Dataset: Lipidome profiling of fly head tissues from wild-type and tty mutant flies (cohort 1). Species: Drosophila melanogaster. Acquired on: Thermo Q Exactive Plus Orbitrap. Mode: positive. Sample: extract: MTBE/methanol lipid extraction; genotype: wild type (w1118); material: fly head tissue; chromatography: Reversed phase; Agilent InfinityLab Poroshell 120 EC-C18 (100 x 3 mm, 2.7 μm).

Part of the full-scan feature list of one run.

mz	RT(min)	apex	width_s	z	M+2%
476.191	6.46	2.0e6	13	1	4
459.165	6.46	2.0e6	14	1	4
481.147	6.46	6.9e5	14	1	-
425.157	6.54	8.9e5	15	1	-
477.380	6.60	5.4e6	12	1	4
463.364	6.60	3.5e6	12	1	4
376.259	6.60	2.9e6	12	1	3
393.286	6.60	8.1e6	12	1	3
409.162	6.62	1.7e6	12	1	-
433.241	6.63	9.1e5	14	1	-
387.180	6.65	1.5e7	13	1	3
404.206	6.66	1.4e7	12	1	3
432.238	6.66	3.5e6	13	-	-
474.285	6.66	2.2e6	14	1	6
488.300	6.66	9.2e5	13	1	5
425.136	6.67	6.6e5	11	-	-
302.160	6.70	6.4e5	11	-	-
319.186	6.72	9.1e5	11	1	-
315.123	7.36	7.6e5	58	-	-
458.181	7.41	2.7e6	12	1	-
463.136	7.42	6.4e5	12	1	4
304.300	7.45	9.4e5	13	1	2
392.254	7.54	9.7e5	12	1	-
493.375	7.55	8.7e5	13	1	5
409.175	7.69	8.7e5	10	1	3
432.251	7.69	6.9e5	13	-	-
488.314	7.69	6.5e5	13	1	-
387.193	7.69	5.4e6	13	1	2
474.298	7.69	6.2e5	13	1	4
404.220	7.72	7.2e5	13	-	-
316.321	7.79	1.4e6	27	-	-
616.177	7.82	1.2e6	15	1	8
313.321	7.98	1.8e6	12	1	2
434.882	8.04	9.3e5	24	-	-
428.891	8.07	1.4e6	24	1	-
447.915	8.07	8.2e5	24	-	-
449.912	8.07	6.6e5	24	-	-
430.888	8.07	2.7e6	24	-	-
432.885	8.10	2.2e6	24	1	-
332.331	8.13	1.0e6	12	-	-
796.541	8.13	7.5e5	10	1	11
678.442	8.13	6.7e5	12	1	10
343.154	8.16	5.1e6	21	1	2
360.180	8.16	2.3e6	20	1	-
444.274	8.16	8.5e5	20	1	-
365.136	8.17	1.5e6	20	1	3
752.515	8.17	1.0e6	12	1	-
329.153	8.17	6.0e5	12	1	-
388.212	8.20	8.5e5	21	-	-
430.259	8.20	1.6e6	21	-	-
634.416	8.20	7.4e5	12	1	9
708.489	8.21	1.2e6	13	1	-
590.390	8.21	7.2e5	12	1	7
460.294	8.21	7.1e5	15	-	-
372.311	8.21	6.1e5	13	1	-
664.463	8.28	1.3e6	13	1	8
620.436	8.34	1.5e6	12	1	-
308.279	8.39	1.1e6	28	1	-
576.410	8.40	1.3e6	12	1	7
326.378	8.41	8.6e5	13	-	-
597.303	8.42	6.9e5	20	-	-
398.326	8.43	1.7e6	13	1	4
500.371	8.44	1.2e6	16	1	-
400.254	8.45	1.0e6	13	1	-
399.250	8.47	4.6e6	15	-	-
532.384	8.47	1.0e6	12	1	-
361.222	8.49	6.5e7	15	1	2
378.248	8.49	2.6e7	15	1	2
448.327	8.49	1.0e7	18	1	-
383.203	8.49	9.9e6	17	1	2
743.418	8.49	2.4e6	11	1	10
486.355	8.49	1.0e6	16	1	-
462.342	8.50	6.4e6	18	-	-
407.283	8.50	1.0e6	17	-	-
399.178	8.52	9.3e5	16	1	8
406.280	8.52	4.6e6	17	-	-
463.346	8.52	1.7e6	17	-	-
434.311	8.52	1.5e6	18	1	-
488.358	8.55	7.2e5	12	1	-
522.282	8.56	1.0e6	16	1	7
468.308	8.58	8.8e5	11	-	-
476.277	8.65	2.5e6	19	1	4
426.261	8.68	1.6e6	11	1	-
424.342	8.73	3.9e6	13	1	4
494.324	8.84	3.1e6	13	1	4
452.277	8.92	8.8e6	13	1	4
474.259	8.93	9.7e5	13	1	-
403.233	8.98	2.2e6	12	1	-
524.298	8.98	9.0e5	16	-	-
400.342	9.01	4.2e6	12	1	3
542.322	9.10	6.2e5	12	-	-
520.340	9.11	5.6e6	14	1	-
304.248	9.11	2.6e6	13	1	1
301.237	9.12	7.6e5	18	1	-
426.358	9.23	7.0e6	12	1	3
478.293	9.24	2.2e7	12	1	4
500.275	9.25	2.5e6	13	1	4
496.340	9.42	5.7e6	13	1	4
518.322	9.42	6.9e5	13	1	4
336.326	9.43	2.0e6	15	1	-
454.293	9.55	2.2e7	12	1	4
370.201	9.55	3.8e6	13	1	3
476.275	9.55	2.6e6	12	1	-
353.175	9.55	1.1e6	12	-	-
375.156	9.55	9.1e5	13	1	-
551.381	9.61	6.2e5	11	-	-
529.399	9.62	4.9e6	13	1	5
522.355	9.64	4.0e6	12	1	5
450.277	9.65	7.5e5	13	1	4
303.253	9.66	6.1e5	12	1	-
464.292	9.67	7.8e5	13	-	-
487.352	9.73	7.1e5	13	1	-
352.321	9.73	1.9e6	14	-	-
481.312	9.75	5.5e6	12	-	-
316.177	9.76	3.9e6	11	-	-
337.156	9.79	1.0e6	11	1	-
480.308	9.79	2.1e7	12	-	-
315.174	9.79	1.5e7	11	-	-
502.290	9.79	2.7e6	13	1	4
360.232	9.79	1.1e6	11	1	4
482.314	9.79	8.5e5	11	1	-
428.374	9.86	1.1e6	13	1	4
329.269	9.87	9.9e5	18	1	-
351.251	9.88	6.5e5	17	-	-
654.332	10.18	3.8e7	11	1	8
637.305	10.18	2.0e7	12	1	8
738.425	10.18	6.6e6	11	1	10
724.410	10.18	5.8e6	11	1	10
682.363	10.18	3.7e6	14	1	9
654.833	10.18	9.5e5	9	1	-
656.809	10.18	7.8e5	9	2	-
675.261	10.18	7.3e5	14	-	-
710.394	10.18	6.3e5	11	1	-
668.347	10.18	6.1e5	14	1	9
659.287	10.19	3.8e6	13	1	7
348.232	10.19	7.1e5	12	1	5
355.284	10.22	6.1e5	17	1	-
372.311	10.23	6.5e5	12	1	-
429.336	10.30	1.0e6	15	1	5
524.371	10.30	8.6e5	11	1	6
503.457	10.39	9.7e5	16	1	-
482.324	10.41	4.2e6	12	1	4
440.410	10.41	1.4e6	12	1	-
504.306	10.41	8.0e5	12	1	5
621.311	10.54	6.2e5	14	-	-
313.274	10.56	7.0e5	22	1	3
301.214	10.56	1.0e6	11	1	-
331.284	10.59	1.3e6	12	-	-
353.266	10.59	1.0e6	12	1	-
327.174	10.61	1.0e6	10	1	-
315.174	10.62	8.3e5	11	1	3
456.405	10.73	1.0e6	12	1	4
357.300	10.75	9.3e5	18	1	-
379.282	10.78	7.5e5	17	1	-
468.345	10.85	2.6e6	12	1	4
303.230	11.07	1.6e6	12	1	2
637.306	11.07	6.5e5	12	1	7
543.383	11.07	6.2e5	12	1	6
531.489	11.08	6.7e5	14	1	-
419.237	11.12	1.6e6	11	1	5
519.489	11.17	6.0e5	11	1	7
431.384	11.18	6.9e5	12	1	3
408.309	11.18	6.0e5	11	1	5
473.431	11.19	6.6e5	12	1	-
972.473	11.33	1.5e6	8	1	21
986.488	11.33	1.0e6	11	1	24
930.425	11.34	1.3e6	10	1	20
334.310	11.34	6.0e5	17	1	-
902.395	11.35	7.5e6	12	1	18
885.368	11.35	5.8e6	12	1	18
907.349	11.35	2.2e6	12	1	17
310.310	11.43	3.5e6	11	1	3
332.292	11.43	7.7e5	8	1	-
359.315	11.44	2.0e6	12	1	-
376.342	11.44	1.1e6	12	-	-
381.297	11.44	1.1e6	13	-	-
341.305	11.46	6.9e5	15	-	-
432.332	11.49	1.6e6	12	1	3
484.436	11.54	2.5e6	13	1	-
395.331	11.56	1.1e6	14	1	5
872.528	11.57	8.8e5	13	-	-
311.294	11.63	1.4e6	11	1	3
310.274	11.65	2.4e6	9	1	2
358.308	11.65	6.6e5	10	-	-
780.481	11.68	1.5e7	13	1	-
336.326	11.68	4.7e6	11	1	2
802.462	11.68	2.8e6	13	1	13
848.528	11.71	8.9e5	12	1	14
468.441	11.71	9.7e5	12	-	-
436.342	11.74	1.3e6	12	1	-
478.389	11.76	3.3e6	13	1	5
391.284	11.77	1.5e7	12	1	3
492.405	11.77	2.2e6	12	1	6
413.266	11.77	1.1e6	10	1	4
416.373	11.81	1.7e6	12	1	4
756.481	11.81	1.6e6	13	1	-
393.297	11.81	1.3e6	10	1	3
829.483	11.81	6.5e5	9	-	-
371.315	11.82	1.6e7	13	1	-
388.342	11.82	2.9e6	12	1	3
